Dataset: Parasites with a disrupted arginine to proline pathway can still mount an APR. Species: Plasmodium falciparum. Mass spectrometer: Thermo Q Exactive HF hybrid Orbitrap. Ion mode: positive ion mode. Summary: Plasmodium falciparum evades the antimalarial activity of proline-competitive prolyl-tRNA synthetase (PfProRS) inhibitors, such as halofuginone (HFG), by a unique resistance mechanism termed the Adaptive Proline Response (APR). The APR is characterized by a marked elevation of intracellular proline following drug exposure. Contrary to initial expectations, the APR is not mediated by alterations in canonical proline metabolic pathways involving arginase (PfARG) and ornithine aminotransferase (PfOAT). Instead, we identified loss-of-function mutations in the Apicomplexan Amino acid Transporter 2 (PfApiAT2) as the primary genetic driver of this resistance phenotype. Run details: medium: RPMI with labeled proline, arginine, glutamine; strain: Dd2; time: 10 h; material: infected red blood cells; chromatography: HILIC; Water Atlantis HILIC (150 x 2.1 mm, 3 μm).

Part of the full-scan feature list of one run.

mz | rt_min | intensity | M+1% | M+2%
197.173 | 15.32 | 4.6e5 | 8 | -
125.986 | 15.34 | 1.4e6 | - | -
118.086 | 15.34 | 1.2e6 | - | -
74.096 | 15.34 | 1.1e6 | - | -
118.065 | 15.34 | 5.9e5 | - | -
187.225 | 15.35 | 1.7e6 | - | -
182.985 | 15.35 | 1.3e6 | - | -
167.013 | 15.35 | 4.6e5 | - | -
124.087 | 15.35 | 4.2e5 | - | -
74.096 | 15.36 | 1.2e6 | - | -
125.986 | 15.37 | 1.3e6 | - | -
118.086 | 15.37 | 1.2e6 | - | -
163.133 | 15.37 | 4.3e5 | - | -
130.159 | 15.37 | 8.0e5 | - | -
158.027 | 15.38 | 2.3e6 | - | -
74.096 | 15.38 | 1.1e6 | - | -
146.165 | 15.38 | 5.4e5 | - | -
100.075 | 15.38 | 2.9e6 | - | -
141.000 | 15.38 | 8.3e5 | - | -
141.958 | 15.39 | 1.9e6 | - | -
84.960 | 15.39 | 5.9e5 | - | -
144.982 | 15.39 | 5.6e5 | - | -
141.000 | 15.40 | 8.6e5 | - | -
144.982 | 15.42 | 5.5e5 | - | -
125.986 | 15.42 | 1.3e6 | - | -
187.225 | 15.43 | 1.6e6 | - | -
182.985 | 15.44 | 1.3e6 | - | -
167.013 | 15.44 | 4.3e5 | - | -
158.027 | 15.45 | 2.8e6 | - | -
216.085 | 15.45 | 1.8e6 | - | -
141.000 | 15.45 | 1.0e6 | - | -
231.116 | 15.45 | 9.9e5 | - | -
118.086 | 15.46 | 1.2e6 | - | -
74.096 | 15.46 | 1.1e6 | - | -
146.165 | 15.46 | 4.8e5 | - | -
197.173 | 15.46 | 4.2e5 | - | -
130.159 | 15.46 | 8.7e5 | - | -
74.096 | 15.47 | 9.2e5 | - | -
197.173 | 15.47 | 4.1e5 | 7 | 3
182.985 | 15.47 | 1.3e6 | - | -
146.165 | 15.47 | 5.3e5 | - | -
167.013 | 15.47 | 4.6e5 | - | -
118.065 | 15.48 | 6.3e5 | - | -
84.960 | 15.48 | 5.9e5 | - | -
84.960 | 15.50 | 5.1e5 | - | -
182.985 | 15.50 | 1.4e6 | - | -
279.093 | 15.51 | 1.8e6 | - | -
167.013 | 15.51 | 4.9e5 | - | -
118.086 | 15.51 | 1.2e6 | - | -
144.982 | 15.52 | 6.1e5 | - | -
141.000 | 15.53 | 9.2e5 | - | -
167.013 | 15.54 | 4.1e5 | - | -
100.075 | 15.54 | 3.1e6 | - | -
146.165 | 15.54 | 5.1e5 | - | -
197.173 | 15.54 | 4.2e5 | - | -
74.096 | 15.56 | 1.2e6 | - | -
187.225 | 15.56 | 1.7e6 | - | -
118.065 | 15.56 | 5.9e5 | - | -
84.960 | 15.56 | 5.8e5 | - | -
144.982 | 15.57 | 6.0e5 | - | -
182.985 | 15.58 | 1.4e6 | - | -
125.986 | 15.58 | 1.4e6 | - | -
167.013 | 15.58 | 4.4e5 | - | -
118.086 | 15.60 | 1.2e6 | - | -
130.159 | 15.60 | 8.3e5 | - | -
144.982 | 15.60 | 6.1e5 | - | -
182.985 | 15.60 | 1.5e6 | - | -
167.013 | 15.62 | 4.6e5 | - | -
197.173 | 15.62 | 4.2e5 | - | -
163.133 | 15.62 | 4.0e5 | - | -
144.982 | 15.62 | 5.9e5 | - | -
118.065 | 15.63 | 5.9e5 | - | -
118.086 | 15.65 | 1.1e6 | - | -
141.000 | 15.65 | 8.7e5 | - | -
84.960 | 15.65 | 5.8e5 | - | -
118.065 | 15.65 | 5.7e5 | - | -
197.173 | 15.65 | 4.1e5 | - | -
100.075 | 15.66 | 3.1e6 | - | -
144.982 | 15.66 | 6.5e5 | - | -
141.958 | 15.67 | 2.2e6 | - | -
187.225 | 15.67 | 1.6e6 | - | -
84.960 | 15.67 | 5.7e5 | - | -
197.173 | 15.67 | 4.3e5 | - | -
194.115 | 15.68 | 4.3e5 | - | -
100.076 | 15.68 | 2.8e6 | - | -
130.159 | 15.68 | 8.0e5 | - | -
216.085 | 15.69 | 1.7e6 | - | -
74.096 | 15.69 | 1.1e6 | - | -
141.000 | 15.69 | 9.2e5 | - | -
141.959 | 15.70 | 2.4e6 | - | -
159.969 | 15.70 | 5.1e5 | - | -
118.065 | 15.71 | 6.3e5 | - | -
197.173 | 15.71 | 4.1e5 | - | -
144.982 | 15.72 | 6.7e5 | - | -
214.093 | 15.72 | 7.3e5 | - | -
167.013 | 15.73 | 4.7e5 | - | -
74.096 | 15.73 | 1.0e6 | - | -
130.159 | 15.73 | 8.3e5 | - | -
125.986 | 15.74 | 1.3e6 | - | -
118.086 | 15.74 | 1.2e6 | - | -
163.133 | 15.74 | 4.1e5 | - | -
74.096 | 15.75 | 1.1e6 | - | -
206.152 | 15.75 | 1.0e6 | - | -
167.013 | 15.75 | 4.2e5 | - | -
216.085 | 15.76 | 1.7e6 | - | -
100.076 | 15.77 | 3.0e6 | - | -
118.086 | 15.77 | 1.1e6 | - | -
130.159 | 15.78 | 7.7e5 | - | -
159.969 | 15.78 | 5.5e5 | - | -
141.958 | 15.78 | 2.4e6 | - | -
206.152 | 15.79 | 8.4e5 | - | -
182.985 | 15.80 | 1.7e6 | - | -
118.065 | 15.80 | 6.0e5 | - | -
146.165 | 15.80 | 4.9e5 | - | -
194.115 | 15.80 | 4.6e5 | - | -
167.013 | 15.80 | 4.5e5 | - | -
100.076 | 15.81 | 2.9e6 | - | -
74.096 | 15.81 | 1.1e6 | - | -
118.065 | 15.81 | 6.0e5 | - | -
199.189 | 15.81 | 5.7e5 | 7 | -
144.982 | 15.82 | 5.7e5 | - | -
197.173 | 15.82 | 4.2e5 | 8 | -
130.159 | 15.82 | 8.6e5 | - | -
100.075 | 15.83 | 3.0e6 | - | -
141.000 | 15.83 | 8.9e5 | - | -
118.065 | 15.83 | 6.3e5 | - | -
118.065 | 15.85 | 5.8e5 | - | -
144.982 | 15.86 | 5.9e5 | - | -
206.152 | 15.86 | 5.3e5 | 25 | -
194.115 | 15.86 | 4.7e5 | - | -
163.133 | 15.86 | 4.4e5 | - | -
125.986 | 15.88 | 1.4e6 | - | -
118.086 | 15.88 | 1.1e6 | - | -
144.982 | 15.88 | 5.1e5 | - | -
167.013 | 15.90 | 4.5e5 | - | -
187.225 | 15.90 | 1.7e6 | - | -
141.000 | 15.91 | 9.0e5 | - | -
118.065 | 15.91 | 5.8e5 | - | -
144.982 | 15.91 | 5.3e5 | - | -
84.960 | 15.92 | 5.8e5 | - | -
231.116 | 15.93 | 1.0e6 | - | -
194.115 | 15.94 | 4.1e5 | - | -
84.960 | 15.95 | 5.8e5 | - | -
130.159 | 15.95 | 8.1e5 | - | -
125.986 | 15.96 | 1.3e6 | - | -
144.982 | 15.96 | 5.8e5 | - | -
118.086 | 15.96 | 1.2e6 | - | -
187.225 | 15.97 | 1.3e6 | - | -
118.065 | 15.98 | 6.0e5 | - | -
